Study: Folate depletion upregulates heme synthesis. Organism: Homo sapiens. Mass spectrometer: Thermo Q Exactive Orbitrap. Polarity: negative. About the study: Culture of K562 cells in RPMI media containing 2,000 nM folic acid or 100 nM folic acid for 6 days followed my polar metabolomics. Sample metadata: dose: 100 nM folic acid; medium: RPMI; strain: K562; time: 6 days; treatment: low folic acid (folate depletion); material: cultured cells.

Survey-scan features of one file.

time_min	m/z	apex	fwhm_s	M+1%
9.87	133.027	2.2e5	13	-
9.87	342.046	2.0e5	20	-
9.87	275.041	1.9e5	23	-
9.87	321.046	1.9e5	13	-
9.87	343.048	1.9e5	12	17
9.87	189.004	1.8e5	13	-
9.87	249.025	1.8e5	13	-
9.87	334.126	1.5e5	11	-
9.87	315.096	1.4e5	10	-
9.87	337.077	1.3e5	11	-
9.87	184.025	1.2e5	17	-
9.87	132.070	1.1e5	9	-
9.87	227.067	1.1e5	11	-
9.87	512.051	9.6e4	10	40
9.87	256.046	9.2e4	31	-
9.87	272.053	8.5e4	10	-
9.87	137.024	8.3e4	24	-
9.87	239.003	8.1e4	12	-
9.87	341.024	7.9e4	11	-
9.91	211.025	3.4e5	19	-
9.91	137.041	3.3e5	13	-
9.91	273.025	2.9e5	18	13
9.91	304.044	2.2e5	8	-
9.91	196.025	1.9e5	17	-
9.91	187.988	1.9e5	13	-
9.91	386.073	1.4e5	12	-
9.91	170.009	1.2e5	36	-
9.91	269.041	1.1e5	14	-
9.91	268.075	1.0e5	12	-
9.91	154.998	1.0e5	30	-
9.91	411.068	9.5e4	14	-
9.91	284.041	9.4e4	13	-
9.91	254.030	9.4e4	14	-
9.91	200.056	9.2e4	26	-
9.91	227.019	9.0e4	10	-
9.91	454.571	9.0e4	13	-
9.91	152.035	7.9e4	15	-
9.91	338.067	7.6e4	5	-
9.94	206.067	3.4e5	15	-
9.94	261.025	3.3e5	17	15
9.94	229.035	2.7e5	22	-
9.94	462.083	2.7e5	11	-
9.94	309.046	1.8e5	18	-
9.94	288.036	1.7e5	33	-
9.94	204.051	1.7e5	15	-
9.94	326.026	1.6e5	7	-
9.94	358.018	1.5e5	10	-
9.94	385.042	1.5e5	10	-
9.94	392.083	1.2e5	19	-
9.94	221.030	1.1e5	29	-
9.94	232.046	1.1e5	16	-
9.94	251.031	9.3e4	4	-
9.94	448.110	8.9e4	10	-
9.94	478.090	8.0e4	11	-
9.94	315.046	7.8e4	6	-
9.94	197.020	7.5e4	13	-
9.96	240.015	7.6e4	14	-
9.98	274.057	6.9e5	32	11
9.98	361.041	6.9e5	14	13
9.98	322.078	6.8e5	11	18
9.98	306.047	4.7e5	13	12
9.98	228.028	4.7e5	11	-
9.98	308.062	3.8e5	14	19
9.98	217.035	3.7e5	15	-
9.98	243.014	3.5e5	19	16
9.98	319.076	2.0e5	9	-
9.98	509.069	1.8e5	8	-
9.98	492.075	1.8e5	7	-
9.98	336.110	1.7e5	9	-
9.98	246.062	1.7e5	18	-
9.98	244.046	1.7e5	13	-
9.98	328.031	1.6e5	18	-
9.98	362.073	1.5e5	17	-
9.98	269.030	1.3e5	28	-
9.98	271.057	1.2e5	15	-
9.98	267.025	1.2e5	11	-
9.98	220.178	1.0e5	9	-
9.98	400.052	8.9e4	19	-
9.98	125.024	8.3e4	15	-
9.98	168.030	8.2e4	13	-
9.98	281.041	7.7e4	13	-
10.00	337.105	7.2e5	10	12
10.00	283.020	1.5e5	14	-
10.02	187.025	4.0e5	17	-
10.02	447.991	1.7e5	13	26
10.02	346.056	1.6e5	15	-
10.02	282.083	1.2e5	12	-
10.02	248.077	1.2e5	11	-
10.02	176.056	1.1e5	15	-
10.02	524.067	9.2e4	8	-
10.02	466.002	9.0e4	12	10
10.02	336.070	7.6e4	9	-
10.04	675.121	2.9e5	9	30
10.04	415.033	7.6e4	11	-
10.05	234.025	4.2e5	17	10
10.05	116.035	3.7e5	11	-
10.05	487.100	3.5e5	11	14
10.05	166.998	2.6e5	15	-
10.05	359.037	2.6e5	11	-
10.05	524.101	9.5e4	10	-
10.05	164.049	9.3e4	13	-
10.05	697.103	8.8e4	9	-
10.05	192.991	8.2e4	13	-
10.05	644.141	8.1e4	12	36
10.07	429.058	4.5e5	12	-
10.07	228.015	1.0e5	27	-
10.07	460.073	1.0e5	17	25
10.09	364.069	4.9e5	10	14
10.09	273.038	4.0e5	14	-
10.09	313.044	3.8e5	10	-
10.09	298.070	3.0e5	11	13
10.09	72.993	2.9e5	15	-
10.09	125.047	2.9e5	13	-
10.09	78.959	2.6e5	17	-
10.09	286.057	1.4e5	44	-
10.09	529.082	1.4e5	9	-
10.09	363.074	1.4e5	10	-
10.09	351.102	1.4e5	12	-
10.09	415.052	7.9e4	15	-
10.11	323.028	2.7e5	12	-
10.13	628.058	4.9e5	13	-
10.13	327.036	4.4e5	4	-
10.13	186.038	3.6e5	24	-
10.13	100.985	3.2e5	69	-
10.13	313.023	3.1e5	4	-
10.13	210.028	2.9e5	13	-
10.13	259.022	2.7e5	13	-
10.13	334.047	2.5e5	5	-
10.13	385.041	1.8e5	4	-
10.13	309.083	1.5e5	4	-
10.13	369.013	1.2e5	4	-
10.13	494.095	1.1e5	4	-
10.13	114.056	8.4e4	43	-
10.14	425.003	1.2e5	10	-
10.16	117.019	5.5e5	13	-
10.16	294.993	2.0e5	16	-
10.16	310.020	1.8e5	21	14
10.16	507.053	1.1e5	8	-
10.16	494.046	8.6e4	11	-
10.18	613.142	8.1e5	12	18
10.18	404.024	7.6e4	8	-
10.20	361.018	4.7e5	8	9
10.20	338.989	1.9e5	8	-
10.20	136.040	1.6e5	17	-
10.23	72.009	6.9e5	11	-
10.23	359.026	4.3e5	8	12
10.23	330.047	2.5e5	30	14
10.23	285.025	2.1e5	8	-
10.23	91.022	2.1e5	708	-
10.23	219.051	1.8e5	13	-
10.23	246.968	1.0e5	8	-
10.23	329.015	1.0e5	7	-
10.25	374.037	4.6e5	31	16
10.25	346.018	3.8e5	8	9
10.25	315.036	1.9e5	8	-
10.25	258.038	9.7e4	11	-
10.27	202.036	8.4e5	13	7
10.27	176.020	5.3e5	11	-
10.27	158.046	4.3e5	13	-
10.27	183.030	4.2e5	17	9
10.27	143.022	4.0e5	13	-
10.27	143.108	3.5e5	518	-
10.27	432.078	2.9e5	21	23
10.27	248.041	2.3e5	13	-
10.27	142.998	2.3e5	15	-
10.27	409.052	1.7e5	13	-
10.27	195.030	1.5e5	35	-
10.27	342.047	1.3e5	15	-
10.27	372.057	1.2e5	16	19
10.27	239.020	1.2e5	14	-
10.27	233.030	1.0e5	13	-
10.27	287.052	9.5e4	16	-
10.27	185.009	9.3e4	50	-
10.27	74.994	8.8e4	28	-
10.27	112.988	8.6e4	17	-
10.27	111.009	8.3e4	22	-
10.27	165.976	7.8e4	13	-
10.27	418.099	7.7e4	11	-
10.29	349.089	3.2e5	10	14
10.29	350.073	2.1e5	23	18
10.29	363.098	1.4e5	13	-
10.29	335.062	1.3e5	12	-
10.29	268.030	1.1e5	32	-
10.31	153.030	4.2e5	13	-
10.31	219.014	3.8e5	17	-
10.31	231.014	2.5e5	24	12
10.31	141.019	1.7e5	15	-
10.31	143.035	8.0e4	20	-
10.31	224.017	8.0e4	11	-
10.33	327.036	5.7e5	4	-
10.33	313.023	3.4e5	4	-
10.33	335.043	2.4e5	4	-
10.33	293.051	2.1e5	20	-
10.33	328.058	1.5e5	4	-
10.33	662.103	1.1e5	9	-
10.33	322.077	1.1e5	10	-
10.33	308.098	8.6e4	9	-
10.34	382.550	1.5e5	13	-
10.34	296.041	1.1e5	14	22
10.34	229.083	1.1e5	12	-
10.34	316.981	9.6e4	15	-
10.34	346.008	7.7e4	11	-
10.36	347.040	4.2e5	11	13
10.38	230.030	1.3e5	14	-
10.38	154.015	1.0e5	15	-
10.38	171.041	1.0e5	20	-
10.38	233.078	8.8e4	17	-
10.40	245.030	6.0e5	12	10
10.40	299.052	1.9e5	13	14
10.41	177.040	4.3e5	13	-
10.41	223.025	4.0e5	21	-
10.41	258.025	2.9e5	15	14
10.41	172.958	2.7e5	17	-
10.41	239.003	2.3e5	16	-
10.41	145.014	2.2e5	13	-
10.41	184.007	2.0e5	15	-
10.41	149.028	1.4e5	13	-
10.41	159.030	1.2e5	15	-
10.41	124.004	1.2e5	22	-
10.41	256.046	1.1e5	21	-
10.41	334.991	1.1e5	12	-
10.41	138.020	1.1e5	26	-
10.41	120.012	9.9e4	13	-
10.41	332.025	8.7e4	12	-
10.43	239.016	8.0e5	11	5
10.43	241.035	3.7e5	22	10
10.45	124.988	7.4e5	28	5
10.45	260.041	4.1e5	15	10
10.45	123.009	1.4e5	15	-
10.45	263.041	1.1e5	28	-
10.45	154.947	1.0e5	17	-
10.45	155.994	9.2e4	17	-
10.45	269.041	8.7e4	13	-
10.45	182.009	8.2e4	24	-
10.47	228.051	6.3e5	13	-
10.47	390.104	8.8e4	12	-
10.47	371.073	7.6e4	13	-
10.49	150.020	6.7e5	15	7
10.49	303.013	9.1e4	8	-
10.49	161.994	9.1e4	11	-
10.49	189.023	7.7e4	15	-
10.51	313.031	7.7e4	11	-
10.52	144.030	5.7e5	15	6
10.52	308.062	2.5e5	14	11
10.52	386.073	2.3e5	12	12
10.52	100.040	2.0e5	15	-
10.52	232.046	1.8e5	9	-
10.52	283.057	1.5e5	9	-
10.52	172.025	1.4e5	26	-
10.52	111.020	1.1e5	28	-
10.52	259.045	1.0e5	11	-
10.52	329.062	1.0e5	10	-
10.52	278.057	1.0e5	4	-
10.52	190.036	9.0e4	13	-
10.52	294.083	8.5e4	10	-
10.52	200.020	7.8e4	41	-
10.52	281.031	7.5e4	9	-
10.54	312.036	1.2e5	11	-
10.54	334.078	1.2e5	14	-
10.54	262.057	8.7e4	15	-
10.56	141.030	3.8e5	13	-
10.56	265.056	1.1e5	12	-
10.56	378.068	1.1e5	12	18
10.56	257.030	8.2e4	24	-
10.56	364.089	7.7e4	14	8
10.58	354.010	1.0e5	15	-
10.60	350.054	1.8e5	19	21
10.60	250.983	8.1e4	8	-
10.63	86.025	6.9e5	7	-
10.63	437.034	1.9e5	18	12
10.63	466.060	1.2e5	12	-
10.63	113.036	1.1e5	11	-
10.67	134.046	8.2e5	30	-
10.67	103.051	2.5e5	11	-
10.67	480.982	2.3e5	15	-
10.67	507.077	2.1e5	21	18
10.67	325.989	2.1e5	11	-
10.67	316.937	2.0e5	14	-
10.67	502.951	1.7e5	13	20
10.67	175.036	1.7e5	13	-
10.67	253.035	1.7e5	21	24
10.67	105.015	1.5e5	9	-
10.67	296.963	1.3e5	11	-
10.67	118.951	9.1e4	20	-
10.67	370.089	8.9e4	16	-
10.67	224.978	8.7e4	13	-
10.67	406.024	7.8e4	10	-
10.67	298.926	7.7e4	14	-
10.71	163.025	5.2e5	22	-
10.71	178.007	2.8e5	20	-
10.71	277.037	2.3e5	9	-
10.71	396.972	1.9e5	12	-
10.71	198.986	1.8e5	15	-
10.71	384.042	1.7e5	13	-
10.71	490.064	1.2e5	12	-
10.71	367.052	1.1e5	15	-
10.71	195.986	1.0e5	11	-
10.71	300.044	9.0e4	12	-
10.71	246.073	8.2e4	10	-
10.73	391.032	7.9e5	12	-
10.74	275.021	4.5e5	9	7
10.74	304.007	4.3e5	13	8
10.74	453.011	2.1e5	12	-
10.74	314.905	2.0e5	13	-
10.74	371.017	1.3e5	17	22
10.74	282.967	9.1e4	11	-
10.74	274.025	8.5e4	8	-
10.78	299.041	5.0e5	16	-
10.78	311.052	4.4e5	13	12
10.78	193.035	3.8e5	13	-
10.78	291.016	2.9e5	12	-
10.78	429.047	2.6e5	7	-
10.78	347.042	2.4e5	10	-
10.78	247.026	2.3e5	10	-
10.78	299.052	2.1e5	12	-
10.78	355.016	1.9e5	19	-
10.78	379.033	1.9e5	9	17
10.78	133.019	1.9e5	11	-
10.78	327.027	1.8e5	11	-
10.78	522.054	1.6e5	13	19
10.78	274.981	1.3e5	10	-
10.78	477.033	1.2e5	15	-
10.78	337.082	1.1e5	11	-
10.78	386.054	1.1e5	9	41
10.78	236.988	1.0e5	11	-
10.78	378.048	9.0e4	10	-
10.78	376.029	8.3e4	9	-
10.78	255.986	8.0e4	8	-
10.78	409.022	7.9e4	12	-
10.78	414.049	7.8e4	17	-
10.78	427.033	7.7e4	10	-
10.80	273.025	3.3e5	23	-
10.80	445.026	1.5e5	20	10
10.80	358.042	1.3e5	12	31
10.80	340.031	1.1e5	21	-
10.80	504.043	1.1e5	9	-
10.81	306.046	6.8e5	12	-
10.81	321.063	5.9e5	8	15
10.81	221.060	5.4e5	11	-
10.81	173.009	5.1e5	13	-
10.81	282.026	4.9e5	10	-
10.81	507.043	4.4e5	10	18
10.81	320.031	4.1e5	22	-
10.81	290.051	3.9e5	10	-
10.81	192.051	3.1e5	9	-
10.81	107.023	2.9e5	20	-
10.81	216.928	2.8e5	13	-
10.81	349.041	2.8e5	10	-
10.81	236.041	2.5e5	9	-
10.81	226.036	2.2e5	7	-
10.81	105.023	2.0e5	17	-
10.81	105.022	1.9e5	15	-
10.81	288.036	1.8e5	11	-
10.81	154.999	1.5e5	13	-
10.81	268.018	1.5e5	9	-
10.81	611.146	1.5e5	12	-
10.81	347.002	1.4e5	6	-
10.81	425.073	1.2e5	5	-
10.81	334.041	1.2e5	13	-
10.81	170.993	1.1e5	9	-
10.81	336.887	1.0e5	5	-
10.81	370.042	1.0e5	23	-
10.81	262.056	9.7e4	9	-
10.81	381.085	9.4e4	6	-
10.81	525.084	9.4e4	7	-
10.81	127.003	9.3e4	13	-
10.81	258.025	8.6e4	12	-
10.81	198.918	8.2e4	11	-
10.81	350.009	7.6e4	6	-
10.83	299.015	4.3e5	10	-
10.83	313.020	3.5e5	14	19
10.83	272.041	1.8e5	14	-
10.83	432.095	1.8e5	8	-
10.83	397.062	1.5e5	5	-
10.83	424.090	1.1e5	8	-
10.85	194.946	8.1e5	11	-
10.85	291.035	6.5e5	12	14
10.85	201.038	6.4e5	15	-
10.85	176.936	6.0e5	13	-
10.85	125.024	5.4e5	13	-
10.85	154.014	4.2e5	11	-
10.85	285.019	4.1e5	7	-
10.85	318.046	3.9e5	21	-
10.85	141.019	3.7e5	13	-
10.85	87.009	3.6e5	15	-
10.85	174.947	3.3e5	13	-
10.85	293.068	3.0e5	8	18
10.85	159.030	2.8e5	13	-
10.85	278.051	2.6e5	9	-
10.85	346.042	2.6e5	12	-
10.85	283.029	2.5e5	9	-
10.85	229.035	2.5e5	25	-
10.85	279.053	2.4e5	4	-
10.85	245.030	2.3e5	12	-
10.85	317.063	2.2e5	10	-
10.85	177.040	2.2e5	13	-
10.85	356.999	1.8e5	17	-
10.85	351.074	1.8e5	7	-
10.85	305.051	1.7e5	11	-
10.85	174.041	1.6e5	11	-
